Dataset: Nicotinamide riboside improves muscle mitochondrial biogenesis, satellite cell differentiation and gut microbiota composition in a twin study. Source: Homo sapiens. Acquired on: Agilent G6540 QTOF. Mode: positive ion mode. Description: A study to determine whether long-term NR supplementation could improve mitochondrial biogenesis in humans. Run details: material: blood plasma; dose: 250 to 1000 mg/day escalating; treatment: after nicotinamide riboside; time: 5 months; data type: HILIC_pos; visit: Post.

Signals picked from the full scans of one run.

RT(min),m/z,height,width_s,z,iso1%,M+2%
12.35,337.328,7.7e2,3,-,-,-
12.35,223.178,6.1e2,6,-,-,-
12.35,153.101,5.9e2,12,-,-,-
12.35,288.253,5.6e2,9,-,-,-
12.35,422.348,5.3e2,10,-,-,-
12.35,396.359,4.8e2,4,-,-,-
12.35,352.315,4.6e2,10,-,-,-
12.36,213.143,6.9e2,7,-,-,-
12.36,484.409,5.4e2,7,-,-,-
12.36,313.330,5.3e2,23,-,-,-
12.37,255.208,4.0e2,6,-,-,-
12.38,440.382,6.2e2,15,-,-,-
12.38,366.320,4.0e2,5,-,-,-
12.39,400.305,4.8e2,3,-,-,-
12.39,150.076,4.0e2,10,-,-,-
12.41,251.184,6.2e2,15,-,-,-
12.41,498.404,5.8e2,6,-,-,-
12.41,337.144,5.2e2,5,-,-,-
12.41,428.378,4.7e2,7,-,-,-
12.41,732.547,4.2e2,7,-,-,-
12.41,182.959,4.0e2,5,-,-,-
12.43,311.185,5.1e2,4,-,-,-
12.43,645.499,4.7e2,33,-,-,-
12.43,294.254,4.6e2,6,-,-,-
12.44,422.352,5.2e2,5,-,-,-
12.44,716.550,4.0e2,12,-,-,-
12.45,172.098,4.0e2,6,-,-,-
